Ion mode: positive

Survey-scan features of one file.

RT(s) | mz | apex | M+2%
526 | 114.980 | 9.1e0 | -
526 | 178.973 | 3.0e0 | -
527 | 137.973 | 4.1e0 | -
527 | 102.525 | 4.1e0 | -
527 | 160.981 | 5.1e0 | -
528 | 182.985 | 4.1e1 | -
528 | 128.970 | 2.1e1 | -
528 | 113.016 | 1.6e1 | -
528 | 101.043 | 9.1e0 | -
528 | 129.054 | 1.4e1 | -
528 | 115.963 | 1.2e1 | -
529 | 111.973 | 1.2e1 | -
529 | 111.521 | 3.5e1 | -
529 | 145.950 | 1.8e1 | -
529 | 147.960 | 1.8e1 | -
529 | 187.962 | 1.6e1 | -
530 | 165.990 | 1.2e1 | -
531 | 153.989 | 1.4e1 | -
531 | 149.956 | 2.0e1 | -
532 | 201.001 | 1.4e1 | -
532 | 172.986 | 2.4e1 | -
533 | 141.007 | 1.3e1 | -
533 | 128.959 | 4.5e1 | -
535 | 141.963 | 7.8e1 | -
535 | 110.020 | 5.7e1 | -
535 | 115.981 | 1.3e1 | -
536 | 101.072 | 1.6e1 | -
536 | 143.959 | 2.5e1 | -
536 | 285.099 | 5.1e0 | -
537 | 130.014 | 1.7e1 | -
538 | 100.014 | 9.1e0 | -
538 | 143.955 | 2.2e1 | -
538 | 112.962 | 1.7e1 | -
538 | 139.018 | 1.5e1 | -
538 | 286.884 | 5.5e0 | -
539 | 140.992 | 2.2e1 | -
539 | 236.954 | 1.1e1 | -
540 | 148.970 | 9.6e0 | -
540 | 147.058 | 6.1e0 | -
541 | 140.953 | 7.1e0 | -
543 | 105.073 | 3.8e1 | -
543 | 393.124 | 6.1e0 | -
544 | 100.503 | 1.9e1 | -
544 | 165.988 | 1.3e1 | -
544 | 404.209 | 5.1e1 | -
544 | 433.237 | 2.7e1 | -
544 | 187.956 | 1.2e1 | -
544 | 426.147 | 9.1e0 | -
544 | 119.051 | 5.1e0 | -
545 | 156.974 | 2.9e1 | -
545 | 187.989 | 8.1e0 | -
546 | 129.053 | 7.9e0 | -
546 | 121.066 | 3.6e1 | -
546 | 281.098 | 1.8e1 | -
547 | 115.967 | 1.3e1 | -
547 | 176.975 | 9.2e0 | -
548 | 130.008 | 1.4e1 | -
549 | 121.069 | 3.1e1 | -
549 | 100.011 | 9.8e0 | -
549 | 182.952 | 7.3e0 | -
550 | 486.088 | 3.7e1 | -
550 | 487.269 | 1.3e1 | -
550 | 112.965 | 8.0e0 | -
550 | 143.035 | 6.7e0 | -
551 | 405.197 | 1.6e1 | -
551 | 111.979 | 1.2e1 | -
552 | 303.885 | 2.9e1 | -
552 | 489.123 | 1.2e1 | -
552 | 110.021 | 6.7e1 | -
553 | 432.239 | 8.1e1 | -
553 | 433.231 | 2.1e1 | -
553 | 100.007 | 1.1e1 | -
553 | 158.002 | 2.3e1 | -
553 | 140.958 | 1.1e1 | -
553 | 110.515 | 9.1e0 | -
554 | 102.002 | 1.0e1 | -
554 | 119.049 | 7.1e0 | -
554 | 130.008 | 1.3e1 | -
555 | 172.976 | 2.8e1 | -
555 | 101.503 | 4.1e0 | -
555 | 184.992 | 4.7e1 | -
555 | 524.776 | 3.0e0 | -
556 | 151.950 | 4.1e0 | -
556 | 128.957 | 4.2e1 | -
556 | 140.994 | 1.6e1 | -
557 | 113.968 | 5.3e1 | -
557 | 111.524 | 3.5e1 | -
557 | 100.505 | 2.5e1 | -
557 | 170.001 | 1.6e1 | -
557 | 130.026 | 6.1e0 | -
558 | 159.965 | 2.5e1 | -
558 | 125.981 | 6.1e0 | -
559 | 258.904 | 2.0e1 | -
559 | 114.973 | 1.3e1 | -
559 | 131.972 | 1.0e1 | -
560 | 172.997 | 1.8e1 | -
560 | 145.955 | 1.4e1 | -
561 | 142.971 | 9.9e0 | -
561 | 254.929 | 7.1e0 | -
563 | 184.987 | 5.5e1 | -
